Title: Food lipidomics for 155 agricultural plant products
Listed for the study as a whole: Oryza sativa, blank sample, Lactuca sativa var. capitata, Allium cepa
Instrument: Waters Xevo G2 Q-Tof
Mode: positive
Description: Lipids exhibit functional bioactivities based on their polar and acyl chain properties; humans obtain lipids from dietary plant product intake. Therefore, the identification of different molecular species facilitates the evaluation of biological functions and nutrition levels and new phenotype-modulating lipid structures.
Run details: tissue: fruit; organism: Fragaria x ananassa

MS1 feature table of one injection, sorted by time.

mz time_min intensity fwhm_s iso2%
188.962 0.06 5.2e2 2 -
129.101 0.07 2.3e2 1 -
146.979 0.08 5.7e2 1 -
155.966 0.09 3.2e2 1 -
190.958 0.10 6.9e2 3 -
149.021 0.10 3.7e2 2 -
195.123 0.10 2.2e2 3 -
171.149 0.10 7.0e2 9 -
197.001 0.11 4.6e2 2 -
149.929 0.11 5.4e2 2 -
129.103 0.11 2.9e2 1 -
169.133 0.13 2.2e2 3 -
182.987 0.15 4.1e2 1 -
111.083 0.15 3.4e2 3 -
155.974 0.15 3.7e2 1 -
391.280 0.15 2.3e2 2 -
170.128 0.17 5.4e2 22 -
169.126 0.18 2.5e2 2 -
182.987 0.19 4.4e2 2 -
155.974 0.19 2.4e2 2 -
188.958 0.20 6.6e2 6 -
188.953 0.20 3.9e2 2 -
149.931 0.21 8.2e2 12 -
563.152 0.25 1.0e3 6 -
208.061 0.25 4.0e2 10 -
118.086 0.29 7.2e2 7 -
144.065 0.29 5.9e2 7 -
355.180 0.29 4.4e2 7 -
170.082 0.29 3.1e2 7 -
217.117 0.29 2.9e2 7 -
449.106 0.33 1.0e3 7 -
520.122 0.33 9.4e2 6 -
120.081 0.33 9.3e2 8 -
287.050 0.33 4.8e2 6 -
328.138 0.33 3.8e2 8 -
169.130 0.33 2.8e2 10 -
113.062 0.33 2.6e2 6 -
204.068 0.34 9.1e2 4 -
215.163 0.34 5.1e2 10 -
466.261 0.34 4.9e2 7 -
183.139 0.34 4.4e2 3 -
209.155 0.34 4.1e2 9 -
167.104 0.34 3.7e2 9 -
155.103 0.34 2.7e2 6 -
147.120 0.36 1.0e3 8 -
235.165 0.36 7.9e2 8 -
195.137 0.36 4.4e2 5 -
309.097 0.36 4.0e2 10 -
207.142 0.36 3.8e2 10 -
226.178 0.36 3.7e2 5 -
137.131 0.36 3.2e2 7 -
197.153 0.37 1.0e3 7 -
237.186 0.37 1.0e3 4 -
163.137 0.37 6.2e2 5 -
137.134 0.37 5.4e2 7 -
316.285 0.37 4.1e2 6 -
196.992 0.37 3.2e2 4 -
175.150 0.37 3.1e2 9 -
109.102 0.39 8.2e2 8 -
163.148 0.39 6.9e2 3 -
225.112 0.39 4.2e2 11 -
153.090 0.39 3.9e2 13 -
128.108 0.39 2.8e2 6 -
144.108 0.39 2.6e2 6 -
319.132 0.40 8.8e2 7 -
288.253 0.40 8.8e2 6 -
107.086 0.40 6.7e2 6 -
289.255 0.40 4.9e2 5 -
125.094 0.40 4.5e2 8 -
256.226 0.40 3.7e2 6 -
167.144 0.40 3.1e2 6 -
149.133 0.42 6.2e2 6 -
263.215 0.42 5.7e2 4 -
162.135 0.42 5.3e2 6 -
205.144 0.42 4.9e2 8 -
228.197 0.42 4.7e2 6 -
105.070 0.42 3.7e2 9 -
153.095 0.42 3.2e2 7 -
114.089 0.42 2.6e2 4 -
302.265 0.42 2.5e2 6 -
219.175 0.43 6.2e2 3 -
205.147 0.43 6.1e2 7 -
171.148 0.44 9.5e2 11 -
321.133 0.44 5.0e2 2 -
155.971 0.44 2.8e2 6 -
188.953 0.45 5.7e2 2 -
228.190 0.46 4.7e2 2 -
182.987 0.47 6.2e2 3 -
171.140 0.47 3.4e2 5 -
199.175 0.47 2.4e2 4 -
197.001 0.47 8.7e2 7 -
279.092 0.47 3.3e2 6 -
256.161 0.48 2.6e2 2 -
212.054 0.48 2.2e2 3 -
197.007 0.48 7.0e2 2 -
155.975 0.48 4.3e2 13 -
190.069 0.48 2.3e2 2 -
219.172 0.48 9.3e2 4 -
197.158 0.48 5.6e2 5 -
257.174 0.49 6.7e2 3 -
139.040 0.49 3.7e2 2 -
149.025 0.49 3.1e2 6 -
123.115 0.50 4.1e2 1 -
182.982 0.50 4.0e2 3 -
235.170 0.50 3.6e2 2 -
181.126 0.50 2.8e2 3 -
148.059 0.50 4.9e2 3 -
190.071 0.50 2.3e2 3 -
256.165 0.51 3.5e2 1 -
449.111 0.51 2.7e2 5 -
223.169 0.51 2.4e2 2 -
219.182 0.51 2.3e2 4 -
257.178 0.51 9.9e2 2 -
193.124 0.51 6.8e2 3 -
133.100 0.51 2.5e2 1 -
155.969 0.52 3.4e2 2 -
179.144 0.54 3.1e2 3 -
118.085 0.54 2.3e2 3 -
161.076 0.54 4.4e2 2 -
149.934 0.55 7.9e2 2 -
117.090 0.55 3.7e2 2 -
237.184 0.55 2.3e2 3 -
249.205 0.55 1.0e3 6 -
130.045 0.55 2.4e2 5 -
241.182 0.55 2.3e2 1 -
187.125 0.55 2.2e2 1 -
193.124 0.56 9.7e2 4 -
169.133 0.56 5.0e2 3 -
173.152 0.56 3.4e2 3 -
188.958 0.56 7.6e2 6 -
267.190 0.56 2.2e2 2 -
203.180 0.57 8.3e2 5 -
272.191 0.57 3.7e2 2 -
195.131 0.57 3.4e2 3 -
170.126 0.57 5.8e2 4 -
158.153 0.57 2.5e2 4 -
196.998 0.57 6.8e2 5 -
141.960 0.57 2.8e2 1 -
125.109 0.58 2.9e2 2 -
183.991 0.58 2.6e2 2 -
469.335 0.58 3.9e2 4 -
157.009 0.58 2.5e2 2 -
182.984 0.59 4.2e2 5 -
197.159 0.59 3.3e2 1 -
148.065 0.59 3.2e2 1 -
185.112 0.59 3.9e2 4 -
147.119 0.59 2.9e2 2 -
175.143 0.59 2.3e2 2 -
257.177 0.60 2.9e2 2 -
149.927 0.60 5.9e2 1 -
147.926 0.60 4.2e2 2 -
190.957 0.61 7.1e2 5 -
270.200 0.61 7.0e2 4 -
155.976 0.61 4.8e2 4 -
185.108 0.62 3.0e2 7 -
147.935 0.62 2.6e2 2 -
469.326 0.63 3.2e2 2 -
139.122 0.63 2.4e2 2 -
129.099 0.63 2.3e2 4 -
184.100 0.64 4.1e2 2 -
487.342 0.65 3.5e2 3 -
225.200 0.65 3.5e2 2 -
171.149 0.66 6.6e2 8 -
155.972 0.67 4.5e2 3 -
130.049 0.67 2.8e2 5 -
190.959 0.68 6.1e2 3 -
170.124 0.68 7.6e2 2 -
170.133 0.68 3.8e2 2 -
225.120 0.68 3.2e2 4 -
199.175 0.69 4.3e2 2 -
128.108 0.69 4.2e2 1 -
535.326 0.69 3.5e2 5 -
149.028 0.69 2.5e2 2 -
118.089 0.69 2.2e2 2 -
155.975 0.69 7.2e2 1 -
268.191 0.70 5.5e2 2 -
288.292 0.70 4.2e2 3 -
167.108 0.70 3.2e2 2 -
144.987 0.70 3.1e2 3 -
289.290 0.70 2.6e2 2 -
169.126 0.70 7.4e2 3 -
229.973 0.70 2.3e2 6 -
216.032 0.71 2.2e2 4 -
147.932 0.71 1.0e3 5 -
625.190 0.71 4.9e2 2 -
182.986 0.71 3.7e2 3 -
205.193 0.71 2.6e2 2 -
144.982 0.72 3.5e2 2 -
295.187 0.73 2.2e2 2 -
111.086 0.73 2.4e2 2 -
188.952 0.74 5.2e2 4 -
190.962 0.74 5.2e2 4 -
195.138 0.74 4.7e2 3 -
218.156 0.74 3.2e2 1 -
625.177 0.75 6.7e2 2 -
534.324 0.75 9.8e2 6 -
295.105 0.75 3.7e2 2 -
171.153 0.76 7.4e2 3 -
130.051 0.76 2.4e2 3 -
197.001 0.76 7.6e2 10 -
